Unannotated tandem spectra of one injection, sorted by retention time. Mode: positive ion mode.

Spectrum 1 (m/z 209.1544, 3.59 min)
91.0591 412
93.0715 521
96.0465 333
99.0482 430
105.0709 327
109.0738 345
109.1029 345
114.0330 430
122.1020 442
123.1193 339
133.1058 400
135.1129 352
137.0982 345
148.0509 315
149.0929 364
151.1102 600
175.1486 643
177.0586 418
182.1605 358
185.9661 345
186.0555 327
191.0839 327
191.1101 594
191.1396 576
193.1192 339
198.0466 315
199.0859 321
209.1556 1000

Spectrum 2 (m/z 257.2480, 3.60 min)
81.0353 492
88.0007 430
89.0613 477
95.0899 688
111.0824 391
111.1138 453
123.1168 422
145.1002 414
155.1109 484
162.0787 477
167.1158 539
181.1209 383
193.1533 383
209.9797 516
220.1302 406
221.1564 430
223.1345 453
225.1849 547
227.1072 539
233.0839 578
235.1188 477
238.1470 398
239.1075 531
239.1320 492
239.2028 453
240.1661 438
255.7191 586
257.2455 1000

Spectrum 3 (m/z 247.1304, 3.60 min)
87.0429 566
101.1009 664
107.0507 602
107.0865 611
112.0756 584
121.1045 531
123.1190 602
127.0722 522
156.1434 637
165.0868 664
171.0605 611
172.1001 575
177.0877 699
186.1158 531
189.1119 611
201.1334 540
207.0774 531
214.0903 796
215.0979 682
215.9267 620
216.1050 637
224.9970 628
229.1592 708
235.0639 628
236.1258 752
237.1130 805
239.1136 602
247.1320 1000

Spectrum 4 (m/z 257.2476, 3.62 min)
81.0711 220
86.0646 255
86.1069 239
87.0652 282
99.0822 239
103.0753 247
104.0728 463
113.0582 263
117.0867 255
126.0948 224
131.0856 224
141.0909 231
144.0843 267
155.1057 322
169.0901 235
170.0869 251
172.0995 274
192.0938 247
195.0936 267
199.1448 282
200.0491 251
206.0973 294
226.1315 298
236.1051 322
238.1524 239
241.1366 247
255.2297 263
255.7216 1000

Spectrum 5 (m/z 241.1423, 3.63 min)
91.0535 442
97.0662 585
109.1008 401
111.0426 347
128.0466 435
129.0609 503
135.1221 381
137.0958 415
137.1121 408
147.1115 435
149.0565 374
153.1004 435
154.1229 490
165.0905 367
165.1505 367
172.0942 1000
174.9907 497
179.1146 700
183.1035 388
187.0602 510
192.0525 456
205.1196 483
206.1402 388
207.0631 354
221.0989 367
222.0960 367
223.1668 565
241.1412 911

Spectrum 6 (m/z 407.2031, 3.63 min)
85.0605 191
100.0482 239
121.0717 182
141.0956 188
143.1052 203
164.0766 230
179.1119 194
183.0658 200
207.1060 200
208.1172 200
209.0043 188
211.0672 188
220.1331 221
227.0473 212
235.1035 248
251.1283 212
262.0777 194
267.1288 224
272.1691 185
291.1713 191
306.0723 191
350.1749 179
365.1998 179
387.1857 203
391.2117 269
399.1887 215
405.1880 334
407.2065 1000

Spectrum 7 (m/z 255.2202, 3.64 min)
83.0882 91
85.1063 82
89.0612 90
95.0864 100
98.0972 90
109.1029 116
116.0650 99
121.0651 82
123.0219 116
123.0439 90
123.1199 140
135.0412 100
141.0909 169
142.0441 110
153.0709 107
161.0654 123
163.0672 87
165.0636 102
172.0963 236
184.0165 84
187.0520 108
211.0960 90
217.0645 102
221.1460 88
226.0837 85
239.1381 90
239.1781 113
255.2193 1000

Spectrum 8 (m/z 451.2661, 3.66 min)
151.0680 157
153.0930 160
166.0894 157
183.1089 170
228.1209 219
244.1351 224
249.1491 201
251.1114 157
265.1419 255
291.1165 170
321.1487 160
335.1322 186
340.0193 160
351.2471 165
367.1879 170
367.2184 180
370.1500 167
374.2576 162
389.2186 193
393.0757 188
393.2176 273
408.2680 253
411.1451 206
431.2283 162
433.2574 487
449.2143 232
449.2503 356
451.2665 1000

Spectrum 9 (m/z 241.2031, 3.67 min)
84.0842 170
99.0446 131
99.0842 161
113.1008 145
123.1168 266
127.0834 149
135.0736 142
141.0555 138
141.1287 135
143.1089 135
149.1001 135
158.0824 183
159.1205 165
161.0629 133
172.0980 133
182.0961 128
189.0913 147
191.0867 145
192.0883 149
198.1109 174
201.0007 163
205.1213 282
207.1470 156
209.0675 211
223.0926 140
223.1431 135
223.1704 133
241.2030 1000

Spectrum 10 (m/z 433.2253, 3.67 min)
99.0456 425
107.0503 905
107.0877 397
131.0492 397
151.0729 492
161.0982 436
163.1180 408
170.0791 380
187.1091 430
189.1745 480
192.0910 726
213.1082 408
231.1254 676
235.1635 531
236.0311 385
241.1993 436
249.1486 648
253.1792 676
292.0840 402
297.1820 464
307.1698 676
317.1259 575
376.2023 609
379.0494 520
414.2872 586
415.2670 419
431.1754 564
433.2249 1000

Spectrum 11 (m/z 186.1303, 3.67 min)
83.0828 202
87.0466 350
89.0444 247
93.0696 222
95.0884 268
97.9929 206
99.0624 218
101.1229 247
105.0811 198
107.0877 206
109.0987 230
111.0782 198
117.0717 263
123.0859 222
123.1190 210
127.0935 827
133.0802 288
139.1153 222
143.9984 202
145.1040 395
151.1096 218
163.1156 1000
163.9672 189
164.1184 222
172.0447 202
176.0548 296
183.0067 214
186.1315 412

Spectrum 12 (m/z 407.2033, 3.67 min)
99.0545 122
109.1050 120
119.0937 124
120.0872 153
123.0859 128
127.0386 120
134.0681 140
137.0586 147
161.1386 124
179.0720 225
184.1324 136
214.1106 124
223.0985 126
226.9604 126
239.0798 145
239.1365 134
247.1199 159
247.1699 132
249.1491 264
251.1248 141
267.1093 140
278.1411 122
360.1177 130
375.7590 128
390.1409 128
405.1890 498
405.2234 205
407.2048 1000

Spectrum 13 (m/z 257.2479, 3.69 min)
84.9597 618
86.0619 592
89.0594 487
95.0885 531
104.0688 565
110.1082 461
123.0793 478
125.0589 522
127.0767 452
149.0105 461
154.0885 522
155.1085 513
159.0133 522
160.0529 504
176.0799 548
187.1772 548
197.0408 696
199.0720 600
201.0600 487
223.1818 565
238.1301 539
239.1319 487
240.1585 905
241.1037 461
241.1428 913
248.1148 539
255.7125 574
257.2443 1000

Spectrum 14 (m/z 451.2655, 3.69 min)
105.0740 117
143.1100 114
151.0388 107
177.1063 114
190.0193 125
194.1521 163
207.0661 116
222.1406 104
248.1430 106
277.3163 104
313.0820 109
333.2114 116
350.8674 111
351.1989 119
352.1883 129
357.1588 104
371.1070 107
391.2116 106
393.2316 132
397.2332 109
417.2953 122
433.2537 129
433.2960 137
435.2215 106
435.3260 125
449.2131 193
449.2481 190
451.2647 1000

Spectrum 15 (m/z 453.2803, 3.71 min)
135.0806 67
137.0666 69
149.0929 68
234.0957 73
249.1460 163
251.1269 69
251.1741 89
261.1357 68
265.1463 82
267.1939 66
269.1211 66
270.1232 79
299.1044 69
303.0662 74
322.1730 78
329.1110 67
335.1483 78
358.2641 104
387.1389 67
416.1913 76
417.2748 112
422.2520 72
433.2522 109
434.1984 81
435.2451 125
435.2727 85
451.2661 489
453.2811 1000

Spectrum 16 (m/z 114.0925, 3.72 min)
95.0865 98
100.9910 91
114.0914 1000

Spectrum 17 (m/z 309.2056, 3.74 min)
91.0573 534
108.0547 443
109.1029 443
121.1002 466
125.0938 1000
127.0789 504
133.0985 611
141.0531 489
151.1158 473
159.1186 557
163.1054 466
169.1290 588
175.1118 588
175.1486 489
192.1104 511
192.1765 588
193.1589 519
225.0925 595
228.1060 481
247.1074 595
248.1554 496
251.0355 466
257.1577 504
291.1302 511
291.1944 565
296.1583 542
307.1559 824
307.1887 931

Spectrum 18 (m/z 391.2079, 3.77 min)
85.0697 268
95.0826 293
97.1015 309
107.0857 264
111.0803 386
139.1144 480
155.1043 293
171.0788 268
177.0904 305
183.1079 281
185.0753 272
187.0983 272
222.1316 329
236.1014 293
251.0752 276
251.1300 268
269.1537 301
276.1686 264
305.6691 276
306.1593 264
333.1337 285
335.2379 264
374.2731 264
381.2162 276
385.0413 309
389.1949 663
389.2505 679
391.2079 1000

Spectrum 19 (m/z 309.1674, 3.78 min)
95.0845 122
99.0505 148
110.0935 120
113.0606 140
119.0864 140
138.9995 135
141.0956 131
171.0397 122
172.0969 127
173.0998 127
179.1306 138
183.1116 135
209.1584 135
211.1307 127
223.1401 136
231.1364 159
237.1319 136
240.1815 127
250.0537 125
257.1985 133
275.2264 142
280.1006 170
291.1585 153
291.1943 325
292.1578 122
293.2051 178
307.1672 150
309.1661 1000

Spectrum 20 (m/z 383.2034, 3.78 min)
100.9950 264
115.0734 291
121.0630 240
123.0396 244
123.0837 268
169.0927 252
172.0604 280
175.1144 276
183.1024 508
187.0738 260
201.1009 343
215.0571 303
222.1464 240
226.0718 268
231.0881 240
271.3040 244
274.1175 256
308.1243 350
323.1836 264
347.1817 244
364.2188 394
365.1865 248
367.2222 240
373.7309 260
380.9872 240
381.1947 1000
381.2234 559
383.2052 996

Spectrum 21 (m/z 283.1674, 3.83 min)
85.0678 172
99.0519 216
107.0500 1000
107.0753 199
127.0767 202
127.1080 186
130.0906 170
133.0691 162
147.0922 167
150.0849 183
153.0955 162
157.0714 197
161.0965 183
162.0660 162
171.1229 170
174.1397 191
187.1173 199
189.1252 313
202.0533 205
224.1330 164
226.0897 205
240.1661 183
242.2316 164
256.1290 164
265.1402 202
265.1590 448
281.2896 167
283.1703 989

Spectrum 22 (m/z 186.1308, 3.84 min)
83.0846 279
85.0275 230
89.0425 245
96.9585 225
99.0584 274
100.0661 304
121.1030 441
123.1157 309
127.0944 868
128.0534 328
128.0959 284
139.1682 235
145.1084 931
146.1053 240
160.1005 265
161.0074 211
163.0038 201
163.1159 1000
163.9442 211
164.0613 338
164.1183 534
166.1483 265
167.1062 554
169.1142 368
170.0597 196
181.1236 328
182.1256 284
186.1301 505

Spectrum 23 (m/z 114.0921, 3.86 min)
97.0623 97
114.0930 1000

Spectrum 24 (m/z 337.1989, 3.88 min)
111.0488 171
125.0633 137
129.0586 130
151.0411 116
151.0984 143
155.1067 120
163.0570 130
163.0824 145
164.1097 130
165.0942 128
181.1021 152
181.1209 124
183.1088 126
196.0623 133
196.1279 206
197.0797 122
197.1048 137
201.1302 124
209.1508 202
210.0920 133
243.2071 141
247.0854 156
253.0521 120
254.1158 118
275.1372 147
295.0711 116
335.1835 440
337.1985 1000

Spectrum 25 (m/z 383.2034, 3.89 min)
111.0833 322
116.0714 333
117.9638 333
123.0432 517
124.0493 344
135.1128 511
157.0987 333
178.0957 395
187.1172 411
189.0885 400
213.0820 361
219.0990 450
237.1165 322
239.1381 361
240.1475 372
264.2318 344
271.0452 361
277.1836 333
281.1062 328
281.1595 367
302.1339 505
342.2406 350
349.2008 439
350.2231 395
368.2704 522
381.1908 406
381.2231 933
383.2044 1000

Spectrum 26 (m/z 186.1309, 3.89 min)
75.0253 187
77.0047 112
89.0443 147
101.0648 156
111.0425 138
115.0392 121
123.0792 138
125.0988 268
125.9853 121
127.0721 69
127.0929 383
128.0533 127
139.0721 127
140.1149 196
141.0861 118
141.9588 130
145.1055 533
146.1101 170
153.0585 161
163.1153 1000
164.1172 265
165.0840 150
168.0525 81
169.0642 153
169.1246 222
176.0679 147
181.1262 118
186.1345 377

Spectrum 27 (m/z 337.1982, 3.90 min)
95.0884 72
107.0506 69
111.0823 69
129.0676 65
132.0889 65
134.0957 80
138.0845 67
138.1008 67
143.1090 82
146.1101 67
147.0777 73
150.0605 64
185.1914 73
189.0284 72
191.0893 83
202.1097 71
205.1053 70
224.1716 85
240.2738 64
245.1435 64
290.1843 76
295.1770 69
319.2890 97
320.2239 73
321.2044 89
327.1805 79
335.1802 230
337.1989 1000

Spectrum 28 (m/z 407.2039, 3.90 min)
119.0914 128
121.1066 92
139.0791 95
153.1003 108
155.1042 94
165.0891 102
167.0746 95
171.1072 95
185.0941 103
201.0908 118
202.0956 102
207.1259 94
208.0855 105
219.1372 94
233.1157 109
245.1388 98
249.1139 114
251.1247 375
252.1268 94
257.1448 108
289.0645 98
318.1852 102
347.2198 103
390.1996 100
402.7992 103
405.1900 220
405.2271 211
407.2009 1000

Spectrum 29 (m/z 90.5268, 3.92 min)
79.0206 1000
88.0233 619
88.5245 707
90.5287 357

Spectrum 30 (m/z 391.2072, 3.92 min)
81.0728 252
102.0947 241
107.0856 273
107.1103 230
133.0847 223
147.1187 219
173.0605 306
177.0717 248
190.1424 223
191.1031 266
205.0882 219
223.1014 230
227.1310 479
231.1454 227
233.1991 255
235.0785 219
268.1109 245
277.0876 237
280.1171 230
281.1095 327
306.1661 295
314.2013 227
335.1794 270
349.0634 255
373.1901 371
375.2619 248
389.2483 597
391.2094 1000

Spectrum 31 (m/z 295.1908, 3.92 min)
79.0539 594
95.0089 594
95.0864 624
109.1028 821
119.0880 624
125.0922 683
127.0766 643
127.1080 604
133.0618 643
143.0742 683
145.1050 673
151.1144 742
156.0688 624
163.1118 574
171.1150 663
197.1188 782
199.1447 643
207.1317 614
223.1519 604
234.1929 634
246.0958 693
253.0869 643
255.2261 574
264.1220 564
275.1683 574
287.1243 624
293.2198 713
295.1868 1000

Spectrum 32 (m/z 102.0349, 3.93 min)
79.0187 271
84.9633 326
88.0230 1000
97.0309 271

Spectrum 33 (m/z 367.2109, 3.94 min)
81.0729 91
93.0696 101
99.0471 84
99.0802 130
107.0840 109
117.0921 109
118.8638 94
125.1056 93
166.0984 82
167.1039 131
181.0809 83
193.1264 88
210.0374 82
217.0881 131
244.2594 82
249.1115 83
259.1309 83
279.0635 94
293.1825 98
311.1888 88
339.1914 87
349.2393 114
349.2679 102
349.6729 93
363.1762 84
365.1928 416
365.2236 107
367.2083 1000

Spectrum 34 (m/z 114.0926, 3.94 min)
94.0175 97
94.0445 110
95.0865 164
96.9370 95
96.9957 154
114.0920 1000

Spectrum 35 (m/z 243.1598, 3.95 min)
105.0702 504
110.1040 567
127.0789 585
137.0633 667
137.1075 658
139.1135 658
154.1304 549
155.0152 532
155.1061 631
171.1034 532
175.0381 676
177.0322 595
183.1071 559
184.9833 549
191.1449 1000
199.0719 658
201.0035 541
201.9997 532
205.1082 595
208.1402 549
209.1556 622
210.0921 559
210.1584 595
217.0793 541
224.1271 910
225.1503 793
231.1002 595
233.1143 658

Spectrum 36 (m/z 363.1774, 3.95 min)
109.0709 569
113.0607 528
129.0948 521
133.1077 577
136.0852 528
147.0874 504
183.0659 569
193.0898 504
195.1033 512
203.1314 618
218.1561 545
229.1520 569
234.1200 545
235.0944 537
249.1537 561
249.1900 732
256.1386 561
261.1003 626
262.1100 593
265.1441 561
276.1289 561
303.2017 528
304.1971 512
319.1223 504
322.6549 521
327.2251 886
345.2285 1000
347.1801 512

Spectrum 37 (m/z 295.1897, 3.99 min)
119.0893 483
125.0611 374
125.0967 401
132.0936 428
135.0806 395
142.0750 415
143.1123 449
155.1068 476
163.1130 673
169.1238 388
170.1621 401
179.1066 762
191.1884 361
211.0690 374
214.0961 551
216.0553 381
249.2307 442
251.1615 401
258.1597 449
259.1605 361
260.1695 503
272.8846 428
276.0562 381
278.2140 415
279.1951 578
284.1510 435
293.1743 571
295.1878 1000

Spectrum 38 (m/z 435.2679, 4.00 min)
93.0715 187
99.0445 175
145.1026 178
165.0892 202
166.1176 184
179.1040 196
183.0981 196
208.1659 190
209.1135 327
237.1105 216
238.0542 190
253.1471 178
263.1344 190
265.1422 187
271.0977 187
318.1818 225
319.1542 193
335.1832 275
336.1229 240
353.1088 190
377.2300 202
391.2400 181
392.2287 193
417.2301 178
419.2367 325
433.2208 506
433.2628 860
435.2687 1000

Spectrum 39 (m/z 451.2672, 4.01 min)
131.0834 75
147.0874 83
149.0638 79
155.1118 98
161.0646 76
163.1054 79
176.0760 78
185.0942 79
191.1060 147
203.0720 84
223.0964 82
223.1283 136
225.1044 94
235.1036 102
237.1105 130
278.1942 76
291.1166 121
311.2274 84
337.1662 140
341.2633 77
370.1425 79
394.2394 81
417.2621 102
431.2227 92
433.2637 134
449.2211 161
449.2524 512
451.2660 1000

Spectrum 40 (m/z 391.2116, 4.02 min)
125.1012 172
141.1311 164
164.0844 157
174.1477 167
183.0928 169
188.0867 177
193.1036 159
198.1110 197
201.0769 210
213.1112 162
230.1251 172
232.1228 164
250.1261 157
251.1269 348
286.1048 172
307.1376 182
315.1466 164
333.1700 157
340.1551 197
352.1607 189
353.1986 197
365.2212 237
373.2166 321
375.2169 220
377.3253 192
383.1595 192
389.1918 184
391.2076 1000

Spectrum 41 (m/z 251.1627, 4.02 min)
105.0710 407
107.0836 414
109.0531 324
115.1033 407
123.0837 531
125.1345 441
131.0879 345
135.0806 559
136.0852 366
159.1211 448
160.0126 304
175.1197 372
189.1625 462
191.1038 331
193.9831 310
199.1000 524
207.1404 393
210.1181 338
211.0615 352
216.1489 372
217.1643 428
221.1136 496
223.0986 455
229.0849 338
230.1131 455
233.1568 338
235.1690 304
251.1629 1000

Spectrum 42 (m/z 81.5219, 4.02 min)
79.0200 1000
79.1371 226

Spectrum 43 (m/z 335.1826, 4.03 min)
85.0660 78
99.0802 72
107.0527 75
119.0871 80
120.0806 73
135.0782 76
135.1175 92
141.1664 70
142.0062 72
187.1417 70
193.1105 101
203.1087 76
226.0896 93
245.1829 102
250.1102 69
251.1046 74
260.0861 89
265.0824 70
274.2194 75
290.1776 70
297.0826 87
319.1825 146
319.2180 102
325.1628 87
333.1335 72
333.1604 109
333.2053 110
335.1823 1000

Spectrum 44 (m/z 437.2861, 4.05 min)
91.0553 119
113.0986 155
121.1023 153
123.0439 115
125.0566 117
157.0813 115
161.0981 117
165.0957 115
166.1303 127
177.0744 151
202.1126 121
223.0912 146
231.1303 136
251.1645 117
265.1148 151
277.1562 117
285.0899 140
309.2173 119
321.1758 161
334.1575 136
335.1760 119
362.2220 163
365.2323 130
376.1790 115
417.2598 304
435.2357 546
435.2658 1000
437.2855 830

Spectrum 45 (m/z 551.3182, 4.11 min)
101.0669 234
125.0233 231
143.1051 255
186.1151 238
247.9330 262
251.1651 248
272.1329 297
276.1585 234
302.1685 224
309.1678 286
325.2008 221
333.1335 266
335.1757 348
335.1994 245
337.1002 234
350.2083 224
351.1464 252
388.1563 266
428.2617 279
473.1450 269
477.2576 328
497.2938 297
518.3075 245
536.3391 231
540.8004 283
549.3040 896
549.3712 376
551.3201 1000

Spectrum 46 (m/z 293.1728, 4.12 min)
101.0589 305
121.1047 271
123.0814 300
126.0657 281
136.0735 305
137.0190 267
151.0832 267
151.1144 271
163.1102 390
172.0525 300
173.1350 262
175.1564 333
177.0850 338
182.0773 267
183.1088 319
189.0901 276
190.1260 490
195.1310 276
200.1503 348
226.0448 314
226.1046 338
257.1891 281
259.1725 305
262.1356 343
271.0420 281
272.1920 338
273.1472 305
293.1749 1000

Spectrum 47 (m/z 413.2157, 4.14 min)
95.0516 113
95.0875 129
97.0642 123
125.0981 177
129.0541 109
139.0768 114
143.0952 136
143.1035 113
146.1077 109
149.1026 158
163.1078 134
165.1351 136
167.1055 111
183.1000 118
197.1160 136
207.1497 119
221.0573 111
227.1381 111
234.1351 129
252.1548 113
277.1340 143
281.1029 116
296.1068 113
334.1757 126
379.2484 131
411.1613 146
411.1998 138
413.2154 1000

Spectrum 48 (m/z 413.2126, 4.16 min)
93.0715 308
97.0701 332
130.0384 317
133.1017 322
144.1176 385
149.0953 317
163.1154 510
179.1464 346
182.0987 341
183.0631 365
183.1330 322
205.1223 553
236.0768 332
244.0946 312
257.0428 423
263.1826 380
280.2036 327
281.1595 336
317.1754 312
323.1941 327
327.1662 442
332.1436 322
379.1731 336
379.2440 438
397.2292 539
411.2046 438
411.2449 341
413.2151 1000

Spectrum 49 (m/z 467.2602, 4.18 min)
91.0591 189
109.0696 163
109.1049 171
153.0965 189
175.1168 163
177.1298 176
181.1796 192
193.1199 184
210.1207 165
244.1380 197
251.1237 239
252.1353 249
269.1729 199
283.1262 194
289.1658 205
291.1608 207
292.1471 199
305.1441 171
321.2135 165
327.1193 205
347.1567 173
385.1812 178
394.2231 168
431.2246 192
433.2084 218
437.2416 171
465.2452 548
467.2598 1000

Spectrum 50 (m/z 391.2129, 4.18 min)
97.0661 122
118.0588 126
123.0858 145
145.0474 111
149.0224 137
157.0862 117
163.1128 111
181.0084 156
181.0512 184
205.0938 164
211.1854 130
212.1340 115
213.1690 128
217.1416 128
221.1547 118
241.0694 124
245.1435 148
277.1402 154
278.1507 145
289.1844 150
305.1441 143
307.0884 126
327.2127 118
359.2502 113
373.2158 169
389.1411 150
389.1950 218
391.2082 1000

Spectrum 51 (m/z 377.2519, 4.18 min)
96.0640 473
99.0457 718
109.1049 324
125.0955 426
130.1222 356
139.0499 441
143.1074 346
147.0728 383
151.0777 686
162.0836 362
169.1210 335
172.0941 372
177.0928 356
191.1442 330
193.1365 447
203.1041 495
217.1449 1000
244.0914 399
263.1180 324
277.1470 468
282.1603 335
285.2241 340
295.2042 383
344.2182 340
359.2400 681
359.2803 372
360.2504 995
367.1821 532

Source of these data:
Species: Homo sapiens
MS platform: maXis
Study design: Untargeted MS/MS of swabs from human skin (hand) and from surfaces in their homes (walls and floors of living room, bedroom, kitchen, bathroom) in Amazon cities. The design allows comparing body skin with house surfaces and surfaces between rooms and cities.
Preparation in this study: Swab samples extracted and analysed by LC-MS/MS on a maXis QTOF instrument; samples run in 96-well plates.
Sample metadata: material: skin of right hand
Dataset: Amazon skin and environmental samples
Keywords: Amazon, skin, environment
Accession: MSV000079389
